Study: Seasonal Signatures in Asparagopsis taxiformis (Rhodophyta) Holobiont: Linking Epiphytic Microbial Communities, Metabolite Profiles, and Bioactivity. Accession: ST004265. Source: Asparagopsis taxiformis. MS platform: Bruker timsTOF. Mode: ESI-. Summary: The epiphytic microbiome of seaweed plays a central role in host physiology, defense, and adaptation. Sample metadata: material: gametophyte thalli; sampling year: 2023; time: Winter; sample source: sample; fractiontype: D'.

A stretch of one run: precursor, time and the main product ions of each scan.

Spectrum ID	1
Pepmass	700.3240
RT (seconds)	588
m/z | INTENSITY
:-: | :-:
126.9056 | 1311
312.2926 | 9999
313.2920 | 2204
369.2990 | 2915
370.3067 | 1676
476.2748 | 1784
496.2784 | 1621
516.2916 | 1876
641.5740 | 5390
642.5799 | 2859
END

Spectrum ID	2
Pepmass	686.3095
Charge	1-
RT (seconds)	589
m/z | INTENSITY
:-: | :-:
126.9052 | 2749
227.2062 | 1793
312.2903 | 9999
313.2942 | 1913
391.0191 | 1753
476.2815 | 2311
496.2843 | 3864
537.3491 | 1633
641.5391 | 1753
641.5723 | 4660
END

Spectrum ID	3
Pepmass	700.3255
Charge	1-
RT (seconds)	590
m/z | INTENSITY
:-: | :-:
312.2902 | 9999
313.2970 | 2629
369.3002 | 1101
456.2703 | 1542
476.2765 | 1836
496.2811 | 1013
497.2873 | 1042
516.2880 | 2335
641.5756 | 4331
642.5793 | 1248
END

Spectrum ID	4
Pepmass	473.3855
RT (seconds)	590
m/z | INTENSITY
:-: | :-:
473.3529 | 2209
473.3835 | 9999
END

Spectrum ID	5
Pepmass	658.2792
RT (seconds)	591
m/z | INTENSITY
:-: | :-:
255.2330 | 8651
611.3289 | 9999
END

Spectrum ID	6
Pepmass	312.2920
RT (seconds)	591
m/z | INTENSITY
:-: | :-:
209.1525 | 9999
END

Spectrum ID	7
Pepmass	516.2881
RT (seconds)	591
m/z | INTENSITY
:-: | :-:
195.1386 | 9999
END

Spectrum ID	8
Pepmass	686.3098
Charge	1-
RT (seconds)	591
m/z | INTENSITY
:-: | :-:
126.9056 | 1177
301.0184 | 1146
312.2917 | 9999
329.2900 | 1207
476.2779 | 2600
477.2809 | 2043
516.2935 | 1269
560.7368 | 1207
641.5809 | 2477
642.5746 | 2106
END

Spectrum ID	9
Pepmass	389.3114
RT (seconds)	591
m/z | INTENSITY
:-: | :-:
329.2902 | 9999
END

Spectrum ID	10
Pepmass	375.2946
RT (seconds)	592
m/z | INTENSITY
:-: | :-:
329.2855 | 9999
END

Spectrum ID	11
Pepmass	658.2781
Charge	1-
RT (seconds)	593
m/z | INTENSITY
:-: | :-:
284.2608 | 9560
312.2828 | 9999
312.2922 | 6469
313.2785 | 5737
313.2940 | 8085
468.2393 | 6469
END

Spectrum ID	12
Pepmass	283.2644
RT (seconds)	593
m/z | INTENSITY
:-: | :-:
283.2644 | 9999
END

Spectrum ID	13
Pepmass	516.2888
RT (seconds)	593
m/z | INTENSITY
:-: | :-:
473.3837 | 9999
END

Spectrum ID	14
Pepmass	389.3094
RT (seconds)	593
m/z | INTENSITY
:-: | :-:
329.2897 | 9999
END

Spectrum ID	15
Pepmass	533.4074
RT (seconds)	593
m/z | INTENSITY
:-: | :-:
126.9052 | 695
473.3857 | 9999
474.3891 | 3593
475.3906 | 986
END

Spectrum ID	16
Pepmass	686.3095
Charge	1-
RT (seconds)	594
m/z | INTENSITY
:-: | :-:
126.9036 | 1647
212.1283 | 1280
286.0365 | 1525
312.2913 | 9999
313.2949 | 3444
329.2885 | 1586
476.2774 | 2408
496.2816 | 1769
516.2841 | 2073
641.5764 | 3598
END

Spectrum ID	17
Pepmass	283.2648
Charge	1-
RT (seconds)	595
m/z | INTENSITY
:-: | :-:
265.2552 | 52
283.2651 | 9999
END

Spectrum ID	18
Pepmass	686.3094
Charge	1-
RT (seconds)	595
m/z | INTENSITY
:-: | :-:
283.2681 | 1373
312.2914 | 9999
313.2920 | 1577
416.2589 | 901
456.2660 | 1599
476.2762 | 1171
496.2808 | 1058
516.2711 | 1329
516.2955 | 1261
641.5686 | 4482
END

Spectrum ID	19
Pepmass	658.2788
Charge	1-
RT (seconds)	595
m/z | INTENSITY
:-: | :-:
284.2614 | 9999
END

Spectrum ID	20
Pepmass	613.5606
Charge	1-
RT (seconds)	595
m/z | INTENSITY
:-: | :-:
283.2649 | 9999
284.2679 | 1388
END

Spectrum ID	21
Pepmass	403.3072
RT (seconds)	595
m/z | INTENSITY
:-: | :-:
403.2635 | 9999
END

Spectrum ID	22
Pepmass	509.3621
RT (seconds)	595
m/z | INTENSITY
:-: | :-:
419.3523 | 9999
END

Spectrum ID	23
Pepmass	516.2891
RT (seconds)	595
m/z | INTENSITY
:-: | :-:
105.0388 | 9999
END

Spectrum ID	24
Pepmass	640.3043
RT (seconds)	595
m/z | INTENSITY
:-: | :-:
161.1010 | 498
283.2648 | 9999
284.2688 | 1369
END

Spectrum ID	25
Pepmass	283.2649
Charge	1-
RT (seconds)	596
m/z | INTENSITY
:-: | :-:
283.2433 | 101
283.2646 | 9999
END

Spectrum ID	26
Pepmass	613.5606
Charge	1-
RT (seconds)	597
m/z | INTENSITY
:-: | :-:
283.2650 | 9999
284.2690 | 1586
END

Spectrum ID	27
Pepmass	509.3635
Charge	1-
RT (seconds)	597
m/z | INTENSITY
:-: | :-:
303.1041 | 7095
364.1914 | 9999
END

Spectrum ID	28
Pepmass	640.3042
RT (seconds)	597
m/z | INTENSITY
:-: | :-:
283.2650 | 9999
284.2660 | 825
312.2901 | 402
END

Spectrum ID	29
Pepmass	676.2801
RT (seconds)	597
m/z | INTENSITY
:-: | :-:
126.9056 | 9999
END

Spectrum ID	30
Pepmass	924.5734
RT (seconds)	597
m/z | INTENSITY
:-: | :-:
283.2647 | 9999
284.2680 | 1701
END

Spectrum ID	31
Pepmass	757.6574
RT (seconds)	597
m/z | INTENSITY
:-: | :-:
283.2645 | 9999
284.2690 | 1955
473.3783 | 444
END

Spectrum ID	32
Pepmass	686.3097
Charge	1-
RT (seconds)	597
m/z | INTENSITY
:-: | :-:
126.9078 | 810
283.2662 | 1421
305.0069 | 793
312.2919 | 9999
313.2949 | 1769
476.2788 | 1256
496.2827 | 2695
540.2758 | 1289
641.5748 | 1835
642.5779 | 793
END

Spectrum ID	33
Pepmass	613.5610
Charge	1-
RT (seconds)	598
m/z | INTENSITY
:-: | :-:
283.2648 | 9999
284.2676 | 1780
END

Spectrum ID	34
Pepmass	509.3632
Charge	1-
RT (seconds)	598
m/z | INTENSITY
:-: | :-:
126.9043 | 5696
433.2608 | 9999
END

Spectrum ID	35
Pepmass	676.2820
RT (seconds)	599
m/z | INTENSITY
:-: | :-:
126.9062 | 9999
END

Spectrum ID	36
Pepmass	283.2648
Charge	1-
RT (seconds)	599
m/z | INTENSITY
:-: | :-:
265.2573 | 56
283.2643 | 9999
END

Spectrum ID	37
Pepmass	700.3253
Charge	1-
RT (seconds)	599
m/z | INTENSITY
:-: | :-:
305.0036 | 511
312.2908 | 9999
313.2941 | 1665
456.2695 | 636
476.2773 | 2749
496.2805 | 1465
516.2896 | 1310
517.2943 | 435
540.2751 | 623
641.5731 | 1791
END

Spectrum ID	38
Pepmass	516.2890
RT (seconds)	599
m/z | INTENSITY
:-: | :-:
516.3710 | 9999
END

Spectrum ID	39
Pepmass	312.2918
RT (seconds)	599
m/z | INTENSITY
:-: | :-:
312.2905 | 9999
END

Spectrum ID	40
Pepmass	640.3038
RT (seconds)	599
m/z | INTENSITY
:-: | :-:
161.1010 | 1371
283.2639 | 9999
284.2718 | 1990
END

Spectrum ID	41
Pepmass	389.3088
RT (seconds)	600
m/z | INTENSITY
:-: | :-:
126.9071 | 7323
329.2868 | 9999
330.2909 | 7040
END

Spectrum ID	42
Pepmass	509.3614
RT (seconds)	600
m/z | INTENSITY
:-: | :-:
126.9028 | 9999
363.1846 | 9753
END

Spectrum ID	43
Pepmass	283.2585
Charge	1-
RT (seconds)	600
m/z | INTENSITY
:-: | :-:
265.2570 | 9999
END

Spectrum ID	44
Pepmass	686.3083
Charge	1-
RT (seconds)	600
m/z | INTENSITY
:-: | :-:
299.2493 | 1111
312.2903 | 9999
313.2891 | 1972
391.0231 | 1444
477.2811 | 1361
496.2795 | 1417
516.2858 | 1472
517.2984 | 1083
641.5757 | 4111
642.5709 | 1083
END

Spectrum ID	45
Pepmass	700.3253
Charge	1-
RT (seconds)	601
m/z | INTENSITY
:-: | :-:
312.2921 | 9999
313.2967 | 1459
456.2711 | 834
476.2765 | 918
477.2779 | 630
496.2831 | 1225
516.2898 | 928
641.5724 | 1682
642.5768 | 561
END

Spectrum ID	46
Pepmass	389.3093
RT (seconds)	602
m/z | INTENSITY
:-: | :-:
329.2905 | 9999
330.2957 | 7309
END

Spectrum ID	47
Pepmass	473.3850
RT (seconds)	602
m/z | INTENSITY
:-: | :-:
268.2387 | 907
473.3842 | 9999
END

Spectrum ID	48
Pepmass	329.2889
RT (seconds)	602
m/z | INTENSITY
:-: | :-:
283.2643 | 6044
284.2664 | 1615
311.2779 | 1283
313.2586 | 870
329.2897 | 9999
END

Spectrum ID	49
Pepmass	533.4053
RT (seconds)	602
m/z | INTENSITY
:-: | :-:
126.9043 | 641
473.3872 | 9999
474.3885 | 3174
475.3883 | 958
END

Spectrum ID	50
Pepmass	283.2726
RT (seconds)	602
m/z | INTENSITY
:-: | :-:
265.2512 | 9999
END

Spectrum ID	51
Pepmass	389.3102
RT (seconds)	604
m/z | INTENSITY
:-: | :-:
329.2919 | 9999
END

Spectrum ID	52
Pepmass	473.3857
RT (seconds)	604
m/z | INTENSITY
:-: | :-:
387.2770 | 2080
473.3856 | 9999
END

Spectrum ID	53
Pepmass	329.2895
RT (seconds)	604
m/z | INTENSITY
:-: | :-:
283.2641 | 4506
284.2692 | 768
311.2780 | 1052
312.2766 | 278
313.2576 | 695
329.2877 | 9999
END

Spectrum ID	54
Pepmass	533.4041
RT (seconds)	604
m/z | INTENSITY
:-: | :-:
126.9049 | 798
297.2399 | 413
473.3873 | 9999
474.3895 | 3276
475.3791 | 791
END

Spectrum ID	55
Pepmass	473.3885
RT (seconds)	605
m/z | INTENSITY
:-: | :-:
219.0872 | 1103
473.3858 | 9999
END

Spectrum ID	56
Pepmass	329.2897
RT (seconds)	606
m/z | INTENSITY
:-: | :-:
283.2652 | 3510
284.2723 | 843
311.2769 | 819
313.2566 | 825
314.2648 | 246
329.2889 | 9999
END

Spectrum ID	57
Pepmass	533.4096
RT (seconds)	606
m/z | INTENSITY
:-: | :-:
473.3857 | 9999
474.3883 | 2771
475.3871 | 613
END

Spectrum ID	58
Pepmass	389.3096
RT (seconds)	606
m/z | INTENSITY
:-: | :-:
329.2913 | 9999
END

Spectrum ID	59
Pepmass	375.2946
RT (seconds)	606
m/z | INTENSITY
:-: | :-:
137.0357 | 9999
END

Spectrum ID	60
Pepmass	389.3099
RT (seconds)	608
m/z | INTENSITY
:-: | :-:
329.2902 | 9999
END

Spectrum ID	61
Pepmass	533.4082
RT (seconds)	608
m/z | INTENSITY
:-: | :-:
126.9049 | 756
473.3853 | 9999
474.3872 | 3332
475.3829 | 679
END

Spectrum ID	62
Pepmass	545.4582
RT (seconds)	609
m/z | INTENSITY
:-: | :-:
171.0100 | 1651
172.8417 | 2435
221.1560 | 8432
233.1555 | 5956
275.1669 | 3740
276.1670 | 1695
488.3864 | 9999
489.3935 | 4956
501.4180 | 1957
545.4611 | 3130
END

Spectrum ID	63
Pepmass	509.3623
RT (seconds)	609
m/z | INTENSITY
:-: | :-:
255.2363 | 9999
END

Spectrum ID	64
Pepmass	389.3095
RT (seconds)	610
m/z | INTENSITY
:-: | :-:
329.2844 | 9999
END

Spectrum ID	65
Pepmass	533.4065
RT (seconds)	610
m/z | INTENSITY
:-: | :-:
473.3859 | 9999
474.3871 | 3222
475.3872 | 1191
END

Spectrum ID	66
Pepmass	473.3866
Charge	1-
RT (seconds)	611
m/z | INTENSITY
:-: | :-:
387.2774 | 1355
473.3848 | 9999
END

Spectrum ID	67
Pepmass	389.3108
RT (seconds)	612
m/z | INTENSITY
:-: | :-:
302.0997 | 5585
329.2797 | 8051
329.2871 | 9999
END

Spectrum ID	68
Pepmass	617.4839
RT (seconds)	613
m/z | INTENSITY
:-: | :-:
283.2667 | 2610
284.2714 | 2125
363.1851 | 9467
364.1862 | 4397
531.3707 | 9320
532.3722 | 2125
601.4490 | 9999
601.4891 | 1836
602.4532 | 4926
617.4816 | 1932
END

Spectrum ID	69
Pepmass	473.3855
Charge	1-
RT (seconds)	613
m/z | INTENSITY
:-: | :-:
219.0885 | 845
473.3845 | 9999
END

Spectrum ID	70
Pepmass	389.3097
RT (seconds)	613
m/z | INTENSITY
:-: | :-:
329.2889 | 9999
330.2923 | 5566
END

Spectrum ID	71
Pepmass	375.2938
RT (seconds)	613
m/z | INTENSITY
:-: | :-:
375.3255 | 9999
END

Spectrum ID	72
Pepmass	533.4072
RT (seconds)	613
m/z | INTENSITY
:-: | :-:
126.9049 | 691
473.3855 | 9999
474.3885 | 2971
475.3850 | 754
END

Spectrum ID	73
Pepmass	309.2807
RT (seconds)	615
m/z | INTENSITY
:-: | :-:
309.2803 | 9999
END

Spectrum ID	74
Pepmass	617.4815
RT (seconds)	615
m/z | INTENSITY
:-: | :-:
284.2653 | 2248
363.1864 | 9999
364.1854 | 2697
531.3723 | 8993
532.3879 | 3286
601.4500 | 9203
602.4544 | 4082
603.4543 | 2145
617.4727 | 2802
617.4808 | 2214
END

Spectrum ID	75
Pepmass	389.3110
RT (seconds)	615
m/z | INTENSITY
:-: | :-:
329.2851 | 9999
END

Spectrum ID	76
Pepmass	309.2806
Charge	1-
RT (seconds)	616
m/z | INTENSITY
:-: | :-:
309.2797 | 9999
END

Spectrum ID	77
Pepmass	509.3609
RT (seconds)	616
m/z | INTENSITY
:-: | :-:
179.0327 | 9999
END

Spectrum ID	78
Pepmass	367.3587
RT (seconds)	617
m/z | INTENSITY
:-: | :-:
306.2008 | 3635
367.3582 | 9999
END

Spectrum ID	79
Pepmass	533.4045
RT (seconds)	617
m/z | INTENSITY
:-: | :-:
473.3853 | 9999
474.3865 | 3203
475.3852 | 1321
END

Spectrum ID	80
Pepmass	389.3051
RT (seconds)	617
m/z | INTENSITY
:-: | :-:
329.2895 | 9999
END

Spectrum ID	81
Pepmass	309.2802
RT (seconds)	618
m/z | INTENSITY
:-: | :-:
309.2807 | 9999
END

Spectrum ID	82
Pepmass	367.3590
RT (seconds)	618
m/z | INTENSITY
:-: | :-:
126.9046 | 3457
306.1980 | 3669
307.1981 | 2021
367.3609 | 9999
END

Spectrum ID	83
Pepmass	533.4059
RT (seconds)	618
m/z | INTENSITY
:-: | :-:
126.9040 | 638
473.3862 | 9999
474.3880 | 5151
475.3853 | 1527
END

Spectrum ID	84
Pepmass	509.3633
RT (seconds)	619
m/z | INTENSITY
:-: | :-:
433.2560 | 9999
END

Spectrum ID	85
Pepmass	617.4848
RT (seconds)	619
m/z | INTENSITY
:-: | :-:
284.2671 | 2507
363.1858 | 9999
364.1891 | 3745
531.3534 | 2074
531.3757 | 8095
532.3621 | 2174
532.3802 | 2641
601.4512 | 9633
602.4518 | 5351
617.4838 | 4079
END

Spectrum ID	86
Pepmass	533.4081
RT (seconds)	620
m/z | INTENSITY
:-: | :-:
473.3864 | 9999
474.3889 | 3603
475.3931 | 403
END

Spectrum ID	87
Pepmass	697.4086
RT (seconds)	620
m/z | INTENSITY
:-: | :-:
367.3582 | 9999
374.2820 | 2301
697.4084 | 8168
END

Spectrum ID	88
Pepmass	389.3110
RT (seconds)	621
m/z | INTENSITY
:-: | :-:
329.2903 | 9999
END

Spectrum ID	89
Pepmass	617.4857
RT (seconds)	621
m/z | INTENSITY
:-: | :-:
126.9042 | 1813
284.2615 | 1374
363.1863 | 4736
364.1859 | 2106
531.3752 | 9999
532.3785 | 2807
533.3803 | 1433
601.4507 | 5673
602.4543 | 4912
617.4837 | 3420
END

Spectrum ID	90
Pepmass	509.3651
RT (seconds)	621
m/z | INTENSITY
:-: | :-:
126.9059 | 9999
363.1949 | 9999
END

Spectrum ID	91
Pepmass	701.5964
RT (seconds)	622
m/z | INTENSITY
:-: | :-:
126.9057 | 511
312.2925 | 2929
313.2959 | 1720
476.2740 | 511
516.2901 | 779
641.5737 | 9999
642.5774 | 5766
643.5779 | 1008
END

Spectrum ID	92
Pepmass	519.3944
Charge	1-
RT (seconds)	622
m/z | INTENSITY
:-: | :-:
387.2758 | 915
459.3256 | 1732
460.3336 | 931
473.3853 | 9999
474.3882 | 5507
475.3853 | 915
END

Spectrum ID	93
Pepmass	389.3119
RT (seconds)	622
m/z | INTENSITY
:-: | :-:
213.1263 | 2954
228.2463 | 2802
294.1819 | 2878
329.2882 | 9999
END

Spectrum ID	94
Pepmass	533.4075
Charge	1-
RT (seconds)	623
m/z | INTENSITY
:-: | :-:
473.3857 | 9999
474.3892 | 2783
475.3858 | 511
END

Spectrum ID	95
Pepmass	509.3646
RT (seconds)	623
m/z | INTENSITY
:-: | :-:
363.1846 | 9999
END

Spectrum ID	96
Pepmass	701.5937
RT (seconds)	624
m/z | INTENSITY
:-: | :-:
126.9050 | 407
216.8345 | 630
312.2915 | 3906
313.2997 | 590
346.2343 | 417
456.2674 | 509
516.2887 | 865
641.5723 | 9999
642.5779 | 3681
643.5773 | 915
END

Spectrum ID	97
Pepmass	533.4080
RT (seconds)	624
m/z | INTENSITY
:-: | :-:
473.3864 | 9999
474.3902 | 4582
475.3855 | 799
END

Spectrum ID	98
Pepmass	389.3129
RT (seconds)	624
m/z | INTENSITY
:-: | :-:
329.2857 | 9999
END

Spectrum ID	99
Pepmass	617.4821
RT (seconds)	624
m/z | INTENSITY
:-: | :-:
283.2678 | 1050
363.1843 | 9999
364.1879 | 1603
531.3732 | 7211
532.3759 | 2209
533.3828 | 1546
601.4531 | 6601
602.4554 | 5605
617.4797 | 2844
END

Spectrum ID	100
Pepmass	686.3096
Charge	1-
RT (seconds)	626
m/z | INTENSITY
:-: | :-:
126.9045 | 1979
255.2362 | 2605
296.2559 | 1979
312.2926 | 8490
313.2979 | 2551
496.2802 | 2605
641.5727 | 9999
642.5744 | 4895
END
